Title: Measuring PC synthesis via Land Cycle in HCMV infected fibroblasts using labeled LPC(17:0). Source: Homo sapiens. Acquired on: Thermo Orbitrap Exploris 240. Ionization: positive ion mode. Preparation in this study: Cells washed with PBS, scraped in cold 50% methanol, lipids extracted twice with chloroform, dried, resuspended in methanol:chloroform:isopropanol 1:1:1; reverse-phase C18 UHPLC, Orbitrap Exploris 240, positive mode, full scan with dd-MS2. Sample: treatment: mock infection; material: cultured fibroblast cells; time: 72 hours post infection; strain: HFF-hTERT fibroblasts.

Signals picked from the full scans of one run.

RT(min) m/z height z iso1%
8.56 861.680 6.7e4 - -
8.56 784.665 6.6e4 - -
8.56 442.295 4.6e4 - -
8.56 908.643 4.6e4 - -
8.56 813.544 4.3e4 - -
8.57 891.652 6.8e4 - -
8.57 776.642 5.4e4 - -
8.58 590.587 2.3e5 1 49
8.58 878.602 8.4e4 - -
8.58 626.233 5.1e4 - -
8.58 371.316 4.5e4 - -
8.60 821.679 3.8e5 - -
8.60 826.713 2.3e5 - -
8.60 622.613 1.9e5 1 37
8.60 666.639 1.1e5 - -
8.60 608.598 1.1e5 - -
8.60 866.743 6.6e4 - -
8.60 762.589 5.9e4 - -
8.60 648.559 4.5e4 - -
8.61 816.648 4.2e5 1 60
8.61 794.686 2.2e5 1 68
8.61 848.695 2.1e5 1 55
8.61 758.605 1.6e5 - -
8.61 765.642 1.2e5 - -
8.61 913.816 1.0e5 - -
8.61 854.602 9.1e4 1 68
8.61 855.665 9.0e4 - -
8.61 643.603 8.6e4 - -
8.61 848.732 7.2e4 - -
8.61 766.581 6.9e4 - -
8.61 780.587 6.1e4 - -
8.61 724.527 5.6e4 - -
8.61 650.572 4.7e4 - -
8.62 722.665 2.7e5 1 50
8.62 610.542 1.5e5 - -
8.62 339.289 1.4e5 - -
8.62 859.693 1.1e5 - -
8.62 783.653 6.6e4 - -
8.64 643.527 4.4e5 1 40
8.64 849.681 3.9e5 1 58
8.64 684.650 3.0e5 1 60
8.64 313.274 1.3e5 - -
8.64 605.588 1.1e5 - -
8.64 824.652 9.2e4 - -
8.64 570.551 7.4e4 - -
8.64 670.634 5.6e4 - -
8.64 795.610 5.1e4 - -
8.64 920.671 4.6e4 - -
8.65 520.509 3.5e5 1 36
8.65 656.595 3.3e5 1 46
8.65 603.535 3.2e5 1 47
8.65 854.662 1.4e5 - -
8.65 735.733 9.9e4 - -
8.65 800.652 9.5e4 - -
8.65 736.737 7.9e4 - -
8.65 917.668 7.0e4 - -
8.65 420.319 4.6e4 - -
8.65 708.650 4.3e4 - -
8.67 730.613 3.1e5 1 57
8.67 694.718 2.8e5 1 52
8.67 860.695 1.7e5 1 64
8.67 838.711 1.4e5 1 54
8.67 680.702 1.1e5 - -
8.68 842.662 2.7e5 1 63
8.68 662.572 1.1e5 - -
8.68 667.527 9.5e4 - -
8.68 847.695 9.2e4 - -
8.68 651.553 8.5e4 - -
8.68 812.652 5.9e4 - -
8.69 892.618 1.1e5 1 50
8.71 790.655 1.5e5 1 52
8.71 892.759 6.4e4 - -
8.71 750.543 5.8e4 - -
8.72 589.516 6.4e4 - -
8.72 549.524 5.1e4 - -
8.73 632.597 2.9e5 1 42
8.73 650.572 8.7e4 - -
8.73 826.685 8.6e4 - -
8.73 475.414 8.4e4 - -
8.75 636.558 3.6e5 1 44
8.75 715.697 2.3e5 1 47
8.75 610.613 2.2e5 1 54
8.75 706.613 1.2e5 1 55
8.75 601.486 9.1e4 - -
8.75 522.525 7.6e4 - -
8.75 874.748 6.8e4 - -
8.75 853.715 6.6e4 - -
8.75 332.321 6.5e4 - -
8.75 734.665 6.0e4 - -
8.76 710.665 3.8e5 1 54
8.76 836.694 3.8e5 1 46
8.76 814.712 3.3e5 - -
8.76 596.566 2.0e5 1 41
8.76 647.501 7.5e4 - -
8.76 696.650 6.0e4 1 58
8.76 668.619 5.1e4 - -
8.78 642.618 1.1e5 - -
8.78 660.628 7.9e4 - -
8.78 686.439 4.8e4 - -
8.79 825.682 1.7e5 - -
8.79 1443.403 7.6e4 1 100
8.80 658.611 1.4e5 - -
8.80 618.618 5.0e4 - -
8.82 723.733 2.8e5 1 54
8.82 721.595 1.7e5 - -
8.82 716.640 1.4e5 - -
8.82 840.727 6.3e4 - -
8.82 824.614 6.0e4 - -
8.82 586.592 5.4e4 - -
8.83 851.697 2.4e5 1 46
8.83 664.624 1.4e5 - -
8.83 808.701 9.9e4 - -
8.83 922.658 6.0e4 - -
8.83 503.414 4.7e4 - -
8.84 724.645 3.0e5 1 40
8.84 669.577 2.5e5 1 34
8.84 625.540 1.8e5 1 48
8.84 715.509 1.7e5 1 46
8.84 835.694 1.2e5 - -
8.84 895.639 9.4e4 - -
8.84 652.587 9.1e4 1 56
8.84 1272.056 8.1e4 - -
8.84 869.681 7.9e4 - -
8.84 738.543 7.4e4 - -
8.84 698.593 5.9e4 - -
8.84 402.208 5.7e4 - -
8.86 905.668 1.6e5 1 63
8.86 577.517 1.1e5 - -
8.86 732.499 9.2e4 - -
8.86 850.629 7.1e4 - -
8.86 705.480 6.9e4 - -
8.86 1037.798 6.2e4 - -
8.86 399.338 5.4e4 - -
8.86 756.707 4.9e4 - -
8.87 775.744 3.7e5 1 57
8.87 674.624 3.6e5 1 50
8.87 696.606 2.3e5 1 45
8.87 735.733 2.2e5 1 37
8.87 327.289 1.8e5 - -
8.87 686.584 1.7e5 - -
8.87 624.558 1.5e5 - -
8.87 874.710 8.3e4 - -
8.87 740.640 8.0e4 - -
8.87 824.697 7.6e4 - -
8.87 788.652 7.3e4 1 73
8.87 692.666 6.4e4 - -
8.87 852.727 6.4e4 - -
8.87 677.569 5.9e4 - -
8.87 796.619 5.3e4 - -
8.87 467.165 4.9e4 - -
8.87 678.363 4.3e4 - -
8.88 612.607 1.9e5 - -
8.88 863.696 1.4e5 1 37
8.88 774.749 1.1e5 - -
8.88 692.635 8.0e4 - -
8.88 702.400 4.7e4 - -
8.90 534.524 3.1e5 1 35
8.90 597.545 1.2e5 - -
8.90 830.663 1.1e5 - -
8.90 658.578 1.0e5 - -
8.90 906.258 9.6e4 - -
8.90 663.533 7.4e4 - -
8.90 798.681 6.1e4 - -
8.90 771.610 6.0e4 - -
8.91 684.649 4.4e5 1 36
8.91 341.305 4.1e5 1 21
8.91 635.501 3.8e5 1 43
8.91 656.619 3.7e5 1 43
8.91 313.274 2.5e5 - -
8.91 660.614 1.5e5 - -
8.91 742.672 1.5e5 1 41
8.91 1216.065 1.4e5 - -
8.91 687.514 1.4e5 1 57
8.91 696.650 1.3e5 - -
8.91 766.655 1.3e5 1 62
8.91 868.678 1.2e5 - -
8.91 679.430 1.1e5 - -
8.91 635.576 8.0e4 - -
8.91 780.550 7.8e4 - -
8.91 850.748 7.8e4 1 47
8.91 677.485 7.6e4 - -
8.91 744.707 7.0e4 - -
8.91 657.542 6.6e4 - -
8.91 826.668 6.4e4 1 49
8.91 628.587 6.2e4 - -
8.91 704.504 5.7e4 - -
8.91 756.687 5.2e4 - -
8.91 873.709 4.5e4 - -
8.93 646.473 5.5e4 - -
8.93 429.089 4.8e4 - -
8.93 894.693 4.8e4 - -
8.93 908.790 4.3e4 - -
8.94 665.569 9.6e4 - -
8.94 793.674 8.3e4 - -
8.95 606.618 1.2e5 1 41
8.95 603.533 1.2e5 - -
8.95 784.665 1.1e5 1 57
8.95 868.759 4.9e4 - -
8.97 828.728 1.7e5 - -
8.97 850.710 1.2e5 1 61
